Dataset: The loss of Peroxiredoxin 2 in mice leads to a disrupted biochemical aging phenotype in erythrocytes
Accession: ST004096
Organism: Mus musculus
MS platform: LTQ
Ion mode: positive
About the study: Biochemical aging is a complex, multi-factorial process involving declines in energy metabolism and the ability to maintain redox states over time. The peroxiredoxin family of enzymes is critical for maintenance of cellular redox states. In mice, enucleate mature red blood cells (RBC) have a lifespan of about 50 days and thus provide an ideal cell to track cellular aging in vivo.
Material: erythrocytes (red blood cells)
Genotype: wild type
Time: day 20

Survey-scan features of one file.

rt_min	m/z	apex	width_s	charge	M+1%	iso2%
2.83	267.1	8.2e3	8	-	-	-
2.84	459.1	6.5e3	2	-	-	-
2.84	371.2	6.2e3	3	-	-	-
2.85	410.3	2.1e4	15	-	-	-
2.85	407.5	1.1e4	5	-	-	-
2.85	298.1	7.1e3	4	-	-	-
2.85	221.1	6.9e3	11	-	-	-
2.86	402.2	5.0e4	2	1	21	8
2.86	412.0	3.2e4	6	-	-	-
2.86	401.5	1.5e4	2	-	-	-
2.87	416.2	1.2e4	2	-	-	-
2.87	176.1	1.6e4	12	-	-	-
2.87	259.2	9.9e3	9	-	-	-
2.87	454.0	8.2e3	4	-	-	-
2.87	805.3	7.0e3	10	-	-	-
2.87	332.0	6.3e3	5	-	-	-
2.88	121.2	2.3e4	11	-	-	-
2.89	211.1	1.6e4	10	-	-	-
2.89	238.2	6.6e3	8	-	-	-
2.90	190.1	1.6e4	11	-	-	-
2.90	312.2	7.6e3	6	-	-	-
2.90	296.0	7.3e3	9	-	-	-
2.91	243.1	8.9e3	10	-	-	-
2.92	162.1	1.7e4	24	-	-	-
2.92	409.3	1.5e4	8	-	-	-
2.92	144.1	1.1e4	6	-	-	-
2.92	385.3	9.1e3	11	-	-	-
2.92	453.7	6.2e3	3	1	40	-
2.92	364.9	3.8e4	2	-	-	-
2.92	347.2	2.4e4	2	-	-	-
2.92	348.2	1.4e4	2	-	-	-
2.92	415.3	1.3e4	2	-	-	-
2.92	326.4	6.1e3	4	-	-	-
2.93	154.2	9.3e3	11	-	-	-
2.94	370.2	1.0e4	3	-	-	-
2.94	315.2	1.0e4	6	-	-	-
2.94	425.1	9.9e3	3	-	-	-
2.94	427.6	9.4e3	2	-	-	-
2.94	573.7	7.1e3	2	-	-	-
2.94	374.1	6.9e3	3	-	-	-
2.94	355.2	6.3e3	10	-	-	-
2.95	268.1	2.9e4	2	-	-	-
2.95	640.7	2.4e4	2	1	29	-
2.95	266.0	2.2e4	2	-	-	-
2.95	303.8	2.1e4	2	-	-	-
2.95	376.9	1.8e4	3	-	-	-
2.95	377.7	1.6e4	2	-	-	-
2.95	408.0	1.4e4	3	-	-	-
2.95	354.1	1.3e4	7	-	-	-
2.95	393.3	1.3e4	4	-	-	-
2.95	372.2	1.0e4	3	-	-	-
2.95	587.8	1.0e4	2	-	-	-
2.95	343.7	9.8e3	4	-	-	-
2.95	361.5	9.3e3	3	-	-	-
2.95	433.0	7.2e3	3	-	-	-
2.96	374.8	1.8e4	3	1	39	-
2.96	636.9	1.3e4	2	-	-	-
2.96	409.0	1.3e4	14	-	-	-
2.96	225.1	1.3e4	24	-	-	-
2.96	351.9	1.2e4	2	-	-	-
2.96	284.2	9.7e3	24	-	-	-
2.96	430.0	9.7e3	3	-	-	-
2.96	373.4	9.1e3	3	-	-	-
2.96	359.7	8.1e3	2	-	-	-
2.96	319.3	7.1e3	3	-	-	-
2.96	523.2	6.7e3	3	-	-	-
2.96	346.4	6.6e3	6	-	-	-
2.96	589.8	6.6e3	2	-	-	-
2.96	276.8	6.6e3	3	-	-	-
2.96	340.3	6.5e3	3	-	-	-
2.96	441.8	6.1e3	3	-	-	-
2.97	415.5	8.0e3	2	-	-	-
2.97	529.8	6.0e3	2	-	-	-
2.97	215.1	2.1e4	10	-	-	-
2.97	312.2	1.0e4	3	-	-	-
2.98	214.1	4.7e4	2	-	-	-
2.98	216.2	2.1e4	15	-	-	-
2.98	232.1	2.0e4	8	-	-	-
2.98	155.2	1.7e4	15	-	-	-
2.99	219.1	2.2e4	4	-	-	-
3.00	142.1	4.2e4	2	-	-	-
3.00	143.2	2.4e4	13	-	-	-
3.00	213.1	1.7e4	12	-	-	-
3.00	254.2	6.9e3	11	-	-	-
3.00	446.2	5.3e4	2	1	24	5
3.00	206.1	2.6e4	13	-	-	-
3.00	411.9	1.9e4	2	-	-	-
3.00	409.9	1.2e4	6	-	-	-
3.00	515.2	8.0e3	2	-	-	-
3.01	280.1	1.8e4	3	-	-	-
3.01	460.2	9.3e3	1	-	-	-
3.02	417.3	4.1e4	12	-	-	-
3.02	160.2	1.6e4	13	-	-	-
3.02	320.1	8.3e3	3	-	-	-
3.03	279.1	3.4e4	13	-	-	-
3.03	138.2	1.4e4	13	-	-	-
3.03	113.2	9.8e3	10	-	-	-
3.03	805.5	6.2e3	5	-	-	-
3.06	221.1	9.9e3	12	-	-	-
3.06	131.2	1.6e4	36	-	-	-
3.06	426.0	9.6e3	24	-	-	-
3.06	329.3	9.4e3	5	-	-	-
3.06	348.2	7.7e3	3	-	-	-
3.07	121.2	2.0e4	12	-	-	-
3.08	283.1	1.2e4	12	-	-	-
3.09	182.1	5.3e4	3	-	-	-
3.09	194.1	2.0e4	23	-	-	-
3.09	564.1	1.2e4	4	-	-	-
3.10	416.2	1.4e4	2	-	-	-
3.10	321.2	1.3e4	3	-	-	-
3.10	412.6	1.2e4	4	-	-	-
3.10	407.3	6.3e3	10	-	-	-
3.11	563.1	4.5e4	3	-	-	-
3.11	583.1	7.8e3	3	-	-	-
3.11	259.1	6.9e3	12	-	-	-
3.11	476.2	5.6e4	2	1	23	5
3.11	228.1	1.2e4	12	-	-	-
3.11	805.6	8.3e3	5	1	47	-
3.12	411.5	3.2e4	6	-	-	-
3.12	329.8	2.1e4	14	-	-	-
3.12	340.1	8.0e3	2	-	-	-
3.13	490.2	4.5e4	2	1	22	-
3.13	409.4	1.2e4	4	-	-	-
3.13	338.1	7.5e3	2	-	-	-
3.14	195.1	5.5e4	25	-	-	-
3.14	411.8	3.7e4	10	-	-	-
3.14	226.2	1.3e4	5	-	-	-
3.14	410.3	1.8e4	3	-	-	-
3.14	335.2	6.6e3	7	-	-	-
3.15	207.0	1.8e4	13	-	-	-
3.15	418.4	1.7e4	5	-	-	-
3.15	118.2	1.2e4	4	-	-	-
3.16	465.1	1.2e4	3	1	27	-
3.16	633.9	1.4e4	1	-	-	-
3.17	348.1	5.9e4	2	1	20	17
3.17	325.2	4.4e4	2	-	-	-
3.17	248.1	1.9e4	6	-	-	-
3.17	319.1	1.7e4	2	-	-	-
3.17	316.1	1.4e4	2	-	-	-
3.17	327.2	1.4e4	3	-	-	-
3.17	351.1	1.1e4	2	-	-	-
3.17	462.0	1.1e4	3	-	-	-
3.17	346.8	1.0e4	2	-	-	-
3.17	388.5	9.4e3	1	-	-	-
3.17	470.1	9.1e3	2	-	-	-
3.17	332.6	8.6e3	2	-	-	-
3.17	362.1	7.9e3	2	-	-	-
3.17	446.3	7.5e3	2	-	-	-
3.17	583.8	7.4e3	2	-	-	-
3.17	320.3	7.2e3	3	-	-	-
3.17	352.1	6.3e3	2	-	-	-
3.17	447.3	6.2e3	3	-	-	-
3.18	255.1	3.7e4	2	-	-	-
3.18	470.6	3.6e4	2	1	32	14
3.18	563.1	3.0e4	2	1	39	22
3.18	262.1	2.5e4	4	-	-	-
3.18	627.6	2.1e4	2	-	-	-
3.18	408.6	1.9e4	6	-	-	-
3.18	345.9	1.8e4	4	-	-	-
3.18	290.0	1.7e4	2	-	-	-
3.18	259.4	1.5e4	3	-	-	-
3.18	257.2	1.4e4	7	-	-	-
3.18	275.3	1.3e4	4	-	-	-
3.18	317.1	8.7e3	3	-	-	-
3.18	406.6	7.9e3	3	-	-	-
3.18	414.1	6.2e3	3	-	-	-
3.19	632.9	2.6e4	2	-	-	-
3.20	810.5	1.0e4	3	-	-	-
3.21	149.0	4.5e4	48	-	-	-
3.21	127.2	1.9e4	28	-	-	-
3.21	172.2	3.8e4	6	-	-	-
3.21	320.0	1.1e4	3	-	-	-
3.21	310.2	6.5e3	3	-	-	-
3.22	189.1	2.0e4	34	-	-	-
3.22	226.1	1.9e4	4	-	-	-
3.22	119.1	1.4e4	21	-	-	-
3.23	520.3	4.7e4	2	1	23	-
3.23	258.1	1.2e4	2	-	-	-
3.23	337.1	6.6e3	2	-	-	-
3.23	341.8	6.4e3	4	-	-	-
3.24	534.3	3.1e4	2	-	-	-
3.24	462.1	1.2e4	2	-	-	-
3.24	539.2	7.6e3	3	-	-	-
3.24	464.1	7.3e3	3	-	-	-
3.25	409.9	1.6e4	5	-	-	-
3.25	121.2	1.8e4	13	-	-	-
3.25	349.0	1.1e4	2	-	-	-
3.26	361.2	2.7e4	2	1	37	-
3.26	105.1	1.5e4	22	-	-	-
3.26	296.2	1.2e4	3	-	-	-
3.26	295.1	1.2e4	4	-	-	-
3.27	194.1	2.5e4	21	-	-	-
3.27	517.0	1.0e4	2	1	26	-
3.28	804.8	8.3e3	5	1	63	-
3.28	416.4	7.3e3	4	-	-	-
3.28	494.1	6.2e3	4	-	-	-
3.28	411.6	4.8e4	7	1	24	-
3.29	222.1	1.3e4	22	-	-	-
3.29	415.4	6.0e3	4	-	-	-
3.30	409.6	1.4e4	3	-	-	-
